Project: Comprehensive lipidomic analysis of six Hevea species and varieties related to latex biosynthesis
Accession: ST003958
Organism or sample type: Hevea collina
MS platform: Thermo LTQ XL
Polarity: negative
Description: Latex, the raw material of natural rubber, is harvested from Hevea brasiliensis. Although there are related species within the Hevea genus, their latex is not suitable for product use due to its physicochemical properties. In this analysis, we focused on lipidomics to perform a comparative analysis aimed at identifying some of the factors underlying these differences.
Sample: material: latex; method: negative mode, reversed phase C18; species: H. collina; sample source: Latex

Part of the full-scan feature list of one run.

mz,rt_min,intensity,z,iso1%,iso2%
1146.0,4.33,2.7e3,-,-,-
425.1,4.34,2.8e3,-,-,-
210.9,4.46,3.0e3,-,-,-
1190.6,4.59,2.3e3,-,-,-
209.2,4.60,1.4e3,-,-,-
1146.0,4.72,2.8e3,-,-,-
502.1,4.75,2.7e3,-,-,-
544.1,4.83,2.7e3,-,-,-
1129.3,5.02,7.9e3,-,-,-
250.1,5.02,2.7e3,-,-,-
233.2,5.03,7.2e3,-,-,-
425.1,5.06,3.3e3,-,-,-
1122.3,5.10,3.3e3,-,-,-
880.4,5.24,1.9e3,-,-,-
210.0,5.24,1.3e3,-,-,-
234.2,5.26,1.7e3,-,-,-
211.0,5.27,3.1e3,-,-,-
295.0,5.30,1.9e3,-,-,-
249.1,5.34,1.4e4,-,-,-
544.1,5.42,2.6e3,-,-,-
1190.6,5.43,2.3e3,-,-,-
250.1,5.45,2.6e3,-,-,-
1146.0,5.55,2.6e3,-,-,-
642.1,5.72,4.0e3,-,-,-
233.2,5.73,6.7e3,-,-,-
641.1,5.77,1.1e4,-,-,-
249.1,5.83,1.5e4,1,16,-
210.9,5.86,2.4e3,-,-,-
543.1,5.92,8.2e3,-,-,-
880.4,5.92,2.0e3,-,-,-
210.9,6.04,2.9e3,-,-,-
1190.6,6.04,1.7e3,-,-,-
233.2,6.16,6.9e3,-,-,-
215.6,6.27,1.2e3,-,-,-
1146.0,6.30,2.6e3,-,-,-
250.2,6.34,2.7e3,-,-,-
1262.7,6.34,2.1e3,-,-,-
641.1,6.53,1.1e4,-,-,-
1190.6,6.56,2.1e3,-,-,-
250.1,6.56,2.0e3,-,-,-
593.1,6.57,3.9e3,-,-,-
1106.1,6.59,3.2e3,-,-,-
880.4,6.59,1.8e3,-,-,-
425.1,6.64,4.1e3,-,-,-
1262.7,6.79,2.6e3,-,-,-
214.9,6.79,1.7e3,-,-,-
502.1,6.89,5.0e3,-,-,-
249.1,6.92,1.6e4,-,-,-
295.0,7.03,1.5e3,-,-,-
233.2,7.06,7.7e3,-,-,-
425.1,7.12,5.3e3,-,-,-
501.1,7.15,1.7e4,1,37,-
581.2,7.15,2.0e3,-,-,-
211.0,7.25,2.8e3,-,-,-
544.1,7.42,3.0e3,-,-,-
250.1,7.44,2.8e3,-,-,-
502.1,7.48,6.5e3,-,-,-
1190.6,7.50,1.8e3,-,-,-
1262.7,7.74,2.6e3,-,-,-
581.1,7.77,2.5e3,-,-,-
517.1,7.89,3.9e3,-,-,-
1146.0,7.89,2.3e3,-,-,-
214.9,7.99,1.9e3,-,-,-
237.1,8.07,1.5e3,-,-,-
641.1,8.15,1.1e4,-,-,-
249.1,8.21,1.5e4,1,16,-
543.1,8.26,6.6e3,-,-,-
485.3,8.26,5.0e3,-,-,-
211.0,8.26,2.6e3,-,-,-
295.0,8.46,2.1e3,-,-,-
1262.7,8.49,2.9e3,-,-,-
250.2,8.61,2.5e3,-,-,-
573.4,8.74,2.5e4,1,32,-
593.2,8.74,1.6e4,-,-,-
637.1,8.74,7.0e3,-,-,-
513.4,8.74,4.2e3,-,-,-
211.0,8.84,2.3e3,-,-,-
503.1,8.87,5.9e3,-,-,-
1106.1,8.94,3.3e3,-,-,-
214.9,9.00,1.4e3,-,-,-
517.1,9.06,3.5e3,-,-,-
573.4,9.18,2.0e5,1,28,-
641.4,9.18,2.3e4,-,-,-
513.4,9.18,1.9e4,-,-,-
590.4,9.18,1.4e4,1,33,-
625.4,9.18,1.2e4,-,-,-
563.4,9.18,8.4e3,-,-,-
485.3,9.25,9.0e3,-,-,-
594.2,9.41,6.7e3,-,-,-
486.3,9.41,2.8e3,-,-,-
637.1,9.54,1.1e4,1,47,-
1146.0,9.64,2.9e3,-,-,-
880.4,9.72,2.0e3,-,-,-
485.3,9.79,1.1e4,-,-,-
1262.7,9.82,2.3e3,-,-,-
250.1,9.82,2.2e3,-,-,-
486.3,9.92,3.6e3,-,-,-
880.4,10.05,2.1e3,-,-,-
517.1,10.09,2.9e3,-,-,-
249.1,10.12,1.5e4,-,-,-
